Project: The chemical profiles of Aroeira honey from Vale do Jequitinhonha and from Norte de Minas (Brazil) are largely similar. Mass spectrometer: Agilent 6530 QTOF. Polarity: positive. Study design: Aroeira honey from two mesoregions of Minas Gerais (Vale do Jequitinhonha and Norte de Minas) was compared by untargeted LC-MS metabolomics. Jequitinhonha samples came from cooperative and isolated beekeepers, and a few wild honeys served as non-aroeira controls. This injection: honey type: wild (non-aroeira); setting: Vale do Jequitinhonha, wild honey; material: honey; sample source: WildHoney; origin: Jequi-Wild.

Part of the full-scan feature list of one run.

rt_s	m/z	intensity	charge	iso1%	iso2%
634	352.177	2.8e3	-	-	-
634	411.188	2.8e3	-	-	-
634	223.970	1.2e3	-	-	-
635	199.066	1.9e3	-	-	-
635	305.151	1.3e3	-	-	-
635	365.105	9.5e2	-	-	-
635	531.204	2.4e3	-	-	-
635	174.090	2.1e3	-	-	-
635	150.125	1.3e3	-	-	-
635	155.071	1.2e3	-	-	-
636	173.081	3.7e3	-	-	-
636	217.107	1.9e3	-	-	-
636	531.208	1.3e3	-	-	-
636	383.147	1.1e3	-	-	-
636	477.203	1.0e3	-	-	-
636	311.140	1.0e3	-	-	-
636	179.144	2.7e3	-	-	-
636	246.077	1.9e3	-	-	-
636	371.165	1.8e3	-	-	-
636	293.129	1.4e3	-	-	-
636	317.117	1.4e3	-	-	-
636	114.092	1.3e3	-	-	-
637	263.121	1.5e3	-	-	-
637	167.106	1.0e3	-	-	-
637	263.125	1.9e3	-	-	-
637	249.146	9.9e2	-	-	-
637	141.957	9.8e2	-	-	-
638	271.151	1.1e3	-	-	-
638	232.061	3.1e3	-	-	-
638	460.275	1.6e3	-	-	-
638	251.127	9.9e2	-	-	-
639	149.061	1.9e3	-	-	-
639	277.098	1.1e3	-	-	-
639	305.156	1.0e3	-	-	-
640	327.145	3.2e3	-	-	-
640	186.151	1.4e3	-	-	-
640	407.131	1.3e3	-	-	-
640	111.092	1.2e3	-	-	-
640	128.049	1.1e3	-	-	-
640	346.158	1.1e3	-	-	-
640	122.054	1.1e3	-	-	-
640	169.123	1.4e3	-	-	-
641	303.177	1.6e3	-	-	-
641	215.125	9.6e2	-	-	-
641	155.105	1.4e3	-	-	-
641	141.960	1.3e3	-	-	-
641	365.108	1.2e3	-	-	-
641	127.075	1.1e3	-	-	-
641	395.161	1.1e3	-	-	-
641	151.113	1.0e3	-	-	-
641	113.060	9.9e2	-	-	-
642	123.081	1.2e3	-	-	-
643	135.044	3.3e3	-	-	-
643	147.044	1.5e3	-	-	-
643	133.062	1.3e3	-	-	-
643	316.191	1.2e3	-	-	-
643	235.026	9.6e2	-	-	-
644	564.359	1.0e3	-	-	-
644	361.146	1.4e3	-	-	-
644	111.042	1.2e3	-	-	-
644	349.181	1.0e3	-	-	-
644	533.219	9.8e2	-	-	-
644	311.141	9.8e2	-	-	-
645	369.151	1.8e3	-	-	-
645	441.297	1.2e3	-	-	-
645	133.103	1.1e3	-	-	-
645	387.160	1.5e3	-	-	-
645	211.029	1.1e3	-	-	-
645	204.981	1.1e3	-	-	-
645	352.100	9.9e2	-	-	-
646	369.063	1.2e3	-	-	-
646	287.113	9.7e2	-	-	-
646	118.066	2.3e3	-	-	-
646	121.084	1.6e3	-	-	-
646	318.160	1.1e3	-	-	-
646	339.138	9.5e2	-	-	-
647	103.055	2.7e3	-	-	-
647	223.096	1.3e3	-	-	-
647	409.140	1.2e3	-	-	-
647	105.070	2.9e3	-	-	-
647	285.125	2.8e3	-	-	-
647	373.183	2.4e3	-	-	-
647	133.052	1.2e3	-	-	-
647	400.141	1.1e3	-	-	-
648	547.200	2.6e3	-	-	-
648	261.125	2.0e3	-	-	-
648	309.128	1.2e3	-	-	-
648	330.170	1.2e3	-	-	-
648	265.104	1.9e3	-	-	-
648	147.066	1.3e3	-	-	-
649	243.942	1.1e3	-	-	-
649	112.971	9.6e2	-	-	-
649	331.174	9.6e2	-	-	-
649	314.175	2.3e3	-	-	-
649	244.126	1.2e3	-	-	-
649	273.092	1.1e3	-	-	-
649	303.146	1.0e3	-	-	-
649	391.171	1.0e3	-	-	-
649	449.180	9.7e2	-	-	-
650	371.168	4.0e3	1	18	-
650	170.995	1.3e3	-	-	-
650	135.119	1.5e3	-	-	-
650	123.081	1.3e3	-	-	-
650	251.125	1.2e3	-	-	-
650	122.130	1.1e3	-	-	-
650	162.114	1.1e3	-	-	-
650	273.182	1.1e3	-	-	-
651	245.116	3.8e3	-	-	-
651	433.114	2.4e3	1	43	-
651	177.125	1.1e3	-	-	-
651	205.123	4.0e3	-	-	-
651	111.081	2.3e3	-	-	-
651	135.117	2.2e3	-	-	-
651	139.075	1.8e3	-	-	-
651	297.241	1.8e3	-	-	-
651	177.128	1.5e3	-	-	-
651	187.112	1.2e3	-	-	-
652	271.117	2.2e3	-	-	-
652	163.112	2.1e3	-	-	-
652	127.074	1.3e3	-	-	-
652	355.174	2.2e3	-	-	-
652	116.934	1.1e3	-	-	-
652	145.101	1.0e3	-	-	-
653	209.115	1.5e3	-	-	-
653	425.161	1.2e3	-	-	-
653	305.159	1.2e3	-	-	-
653	216.980	1.1e3	-	-	-
653	400.219	1.1e3	-	-	-
653	403.135	1.1e3	-	-	-
653	477.823	1.1e3	-	-	-
653	124.991	1.0e3	-	-	-
653	407.128	1.9e3	-	-	-
653	441.803	1.3e3	-	-	-
653	533.221	1.3e3	1	53	-
654	401.117	2.7e3	-	-	-
654	341.157	2.3e3	-	-	-
654	119.086	1.9e3	-	-	-
654	341.097	1.1e3	-	-	-
654	393.077	1.0e3	-	-	-
654	365.118	2.8e3	1	27	-
654	111.091	1.5e3	-	-	-
654	245.079	1.3e3	-	-	-
654	449.791	1.2e3	-	-	-
654	159.084	1.2e3	-	-	-
655	175.006	2.7e3	-	-	-
655	239.091	1.9e3	-	-	-
655	241.105	1.5e3	-	-	-
655	183.103	1.5e3	-	-	-
655	257.071	1.4e3	-	-	-
655	223.062	1.3e3	-	-	-
655	325.212	1.3e3	-	-	-
655	363.112	1.1e3	-	-	-
655	418.243	1.1e3	-	-	-
655	349.185	1.3e3	-	-	-
655	331.135	1.1e3	-	-	-
655	134.893	1.1e3	-	-	-
655	135.045	1.0e3	-	-	-
656	131.050	2.0e3	-	-	-
656	253.104	1.9e3	-	-	-
656	233.045	1.5e3	-	-	-
656	348.086	1.3e3	-	-	-
656	305.067	1.3e3	-	-	-
656	177.052	1.2e3	-	-	-
656	317.116	1.2e3	-	-	-
656	185.118	1.1e3	-	-	-
656	347.204	2.7e3	1	30	-
656	167.107	2.0e3	-	-	-
656	128.951	1.9e3	-	-	-
656	159.045	1.4e3	-	-	-
656	504.304	1.2e3	-	-	-
656	399.147	1.2e3	-	-	-
656	473.829	1.1e3	-	-	-
656	109.072	1.0e3	-	-	-
656	215.127	9.6e2	-	-	-
657	407.130	1.7e3	-	-	-
657	112.956	1.5e3	-	-	-
657	549.218	1.3e3	-	-	-
657	443.802	9.8e2	-	-	-
657	327.144	4.0e3	1	26	-
657	309.132	2.4e3	1	25	-
657	401.176	1.3e3	-	-	-
657	177.056	1.2e3	-	-	-
657	357.191	9.8e2	-	-	-
658	369.154	2.2e3	-	-	-
658	319.115	2.0e3	-	-	-
658	284.126	1.9e3	-	-	-
658	126.967	1.3e3	-	-	-
658	318.164	2.3e3	-	-	-
658	329.170	2.0e3	-	-	-
658	193.050	1.9e3	-	-	-
658	238.122	1.4e3	-	-	-
658	197.117	1.2e3	-	-	-
658	213.044	1.0e3	-	-	-
658	350.106	1.0e3	-	-	-
658	369.064	9.6e2	-	-	-
659	232.134	3.1e3	-	-	-
659	123.082	2.4e3	-	-	-
659	279.113	2.1e3	-	-	-
659	315.156	1.6e3	-	-	-
659	117.069	1.5e3	-	-	-
